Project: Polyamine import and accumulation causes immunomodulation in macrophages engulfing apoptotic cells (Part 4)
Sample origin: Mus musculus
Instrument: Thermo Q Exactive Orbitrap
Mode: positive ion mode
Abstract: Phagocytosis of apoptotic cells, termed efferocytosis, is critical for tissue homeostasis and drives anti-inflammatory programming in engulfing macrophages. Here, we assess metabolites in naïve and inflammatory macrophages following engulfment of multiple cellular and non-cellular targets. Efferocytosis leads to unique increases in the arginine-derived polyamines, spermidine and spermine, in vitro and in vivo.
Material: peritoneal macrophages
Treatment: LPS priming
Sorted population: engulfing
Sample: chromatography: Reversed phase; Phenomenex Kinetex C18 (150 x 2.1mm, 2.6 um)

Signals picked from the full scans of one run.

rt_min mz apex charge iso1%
3.72 70.041 2.4e4 - -
3.72 250.177 2.1e4 - -
3.72 124.083 1.1e5 - -
3.72 140.076 6.3e4 - -
3.72 159.066 5.7e4 - -
3.72 174.112 5.2e4 - -
3.72 130.097 3.6e4 - -
3.72 106.050 3.2e4 - -
3.72 126.055 2.6e4 - -
3.72 179.084 2.6e4 - -
3.72 97.053 2.5e4 - -
3.77 90.977 8.8e5 - -
3.77 146.980 7.4e5 - -
3.78 88.068 1.4e6 - -
3.78 118.086 1.4e6 - -
3.78 217.104 1.3e6 - -
3.78 222.954 9.4e5 - -
3.78 80.949 9.2e5 - -
3.78 199.990 9.1e5 - -
3.78 65.020 7.5e5 - -
3.78 249.914 6.8e5 - -
3.78 116.082 6.4e5 - -
3.78 162.907 5.9e5 - -
3.78 354.931 5.5e5 - -
3.78 277.909 5.5e5 - -
3.78 203.933 4.2e5 - -
3.78 136.062 3.7e5 - -
3.78 82.946 2.8e5 - -
3.78 136.087 1.4e6 - -
3.78 152.118 1.3e6 - -
3.78 87.092 1.2e6 - -
3.78 164.118 1.2e6 - -
3.78 113.516 1.2e6 - -
3.78 102.128 1.2e6 - -
3.78 129.102 1.2e6 - -
3.78 125.071 1.1e6 - -
3.78 73.077 1.1e6 - -
3.78 139.098 1.0e6 - -
3.78 99.092 9.2e5 - -
3.78 163.097 8.8e5 - -
3.78 168.113 8.3e5 - -
3.78 85.077 8.0e5 - -
3.78 95.061 7.8e5 - -
3.78 332.330 7.8e5 - -
3.78 126.103 7.5e5 - -
3.78 88.113 7.3e5 - -
3.78 443.232 7.2e5 - -
3.78 167.117 7.1e5 - -
3.78 330.203 6.8e5 - -
3.78 98.072 6.7e5 - -
3.78 177.113 6.7e5 - -
3.78 154.097 6.5e5 - -
3.78 136.112 6.4e5 - -
3.78 151.098 6.0e5 - -
3.78 151.086 5.9e5 - -
3.78 234.040 5.9e5 - -
3.78 178.122 5.6e5 - -
3.78 165.102 5.5e5 - -
3.78 87.056 5.3e5 - -
3.78 102.067 5.2e5 - -
3.78 147.091 4.9e5 - -
3.78 191.129 4.8e5 - -
3.78 194.128 4.4e5 - -
3.78 190.108 4.4e5 - -
3.78 155.118 4.4e5 - -
3.78 178.134 4.2e5 - -
3.78 248.055 3.8e5 - -
3.78 135.091 3.8e5 - -
3.78 248.163 3.4e5 - -
3.78 149.082 3.3e5 - -
3.78 176.143 3.2e5 - -
3.78 128.107 3.2e5 - -
3.78 174.102 2.9e5 - -
3.79 166.097 1.4e6 - -
3.79 137.107 1.3e6 - -
3.79 162.102 1.3e6 - -
3.79 190.489 1.1e6 - -
3.79 317.924 8.1e5 - -
3.79 313.320 8.0e5 - -
3.79 113.108 7.8e5 - -
3.79 176.118 7.1e5 - -
3.79 289.176 6.6e5 - -
3.79 130.159 6.4e5 - -
3.79 293.999 5.0e5 - -
3.79 326.936 4.4e5 - -
3.79 127.123 4.4e5 - -
3.79 152.082 4.4e5 - -
3.79 195.123 3.2e5 - -
3.79 329.918 1.4e6 - -
3.79 142.983 1.4e6 - -
3.79 165.991 1.3e6 - -
3.79 145.980 1.2e6 - -
3.79 131.021 1.2e6 - -
3.79 125.972 1.1e6 - -
3.79 187.980 1.1e6 - -
3.79 138.541 1.1e6 - -
3.79 92.007 1.1e6 - -
3.79 177.489 1.0e6 - -
3.79 230.139 1.0e6 - -
3.79 194.985 1.0e6 - -
3.79 108.523 9.6e5 - -
3.79 176.952 9.0e5 - -
3.79 92.005 8.9e5 - -
3.79 232.004 8.4e5 - -
3.79 103.956 8.1e5 - -
3.79 326.878 7.7e5 - -
3.79 135.031 7.2e5 - -
3.79 331.914 6.4e5 - -
3.79 211.010 6.4e5 - -
3.79 168.994 5.9e5 - -
3.79 153.959 5.3e5 - -
3.79 100.014 5.1e5 - -
3.79 159.986 4.8e5 - -
3.80 219.975 1.0e6 - -
3.80 400.763 1.0e6 - -
3.80 117.960 9.8e5 - -
3.80 129.525 8.9e5 - -
3.80 114.519 8.6e5 - -
3.80 316.938 8.0e5 - -
3.80 320.885 7.4e5 - -
3.80 289.888 7.2e5 - -
3.80 149.107 6.3e5 - -
3.80 191.014 6.2e5 - -
3.80 223.014 5.1e5 - -
3.80 108.525 4.6e5 - -
3.80 117.027 3.9e5 - -
3.80 353.218 3.5e5 - -
3.80 193.006 1.4e6 - -
3.80 94.546 1.3e6 - -
3.80 196.993 1.2e6 - -
3.80 103.038 9.5e5 - -
3.80 157.988 9.4e5 - -
3.80 199.014 9.0e5 - -
3.80 94.547 8.3e5 - -
3.80 154.967 8.3e5 - -
3.80 171.005 8.1e5 - -
3.80 193.999 6.8e5 - -
3.80 117.024 5.8e5 - -
3.80 107.026 5.4e5 - -
3.80 150.988 5.3e5 - -
3.80 190.957 5.2e5 - -
3.80 179.014 4.8e5 - -
3.80 151.123 4.7e5 - -
3.80 192.022 4.6e5 - -
3.81 103.032 1.4e6 - -
3.81 168.998 1.4e6 - -
3.81 119.014 1.3e6 - -
3.81 82.023 1.2e6 - -
3.81 124.956 1.0e6 - -
3.81 154.485 8.3e5 - -
3.81 193.504 7.8e5 - -
3.81 164.067 7.6e5 - -
3.81 113.036 6.9e5 - -
3.81 235.459 6.8e5 - -
3.81 70.013 6.7e5 - -
3.81 327.917 6.6e5 - -
3.81 167.505 6.2e5 - -
3.81 221.993 6.0e5 - -
3.81 322.882 4.8e5 - -
3.81 104.532 4.3e5 - -
3.81 103.532 3.6e5 - -
3.81 129.536 1.4e6 - -
3.81 77.999 1.4e6 - -
3.81 222.016 1.2e6 - -
3.81 154.983 1.0e6 - -
3.81 131.024 1.0e6 - -
3.81 91.028 8.0e5 - -
3.81 128.951 7.7e5 - -
3.81 150.995 7.5e5 - -
3.81 87.510 6.5e5 - -
3.81 83.517 6.3e5 - -
3.81 106.029 5.9e5 - -
3.81 96.515 5.3e5 - -
3.81 242.022 5.2e5 - -
3.81 123.545 5.0e5 - -
3.81 211.003 2.6e5 - -
3.82 90.008 1.3e6 - -
3.82 157.006 1.2e6 - -
3.82 326.919 1.1e6 - -
3.82 102.038 1.1e6 - -
3.82 313.928 1.1e6 - -
3.82 137.000 1.0e6 - -
3.82 234.459 1.0e6 - -
3.82 203.021 8.0e5 - -
3.82 96.961 7.9e5 - -
3.82 90.006 7.5e5 - -
3.82 153.011 7.5e5 - -
3.82 211.987 7.4e5 - -
3.82 189.489 7.1e5 - -
3.82 99.011 6.9e5 - -
3.82 166.486 6.8e5 - -
3.82 202.509 6.5e5 - -
3.82 129.959 5.7e5 - -
3.82 310.947 4.8e5 - -
3.82 302.913 4.8e5 - -
3.82 89.002 4.6e5 - -
3.82 341.923 4.6e5 - -
3.82 163.491 4.0e5 - -
3.82 525.007 3.5e5 - -
3.82 194.021 1.4e6 - -
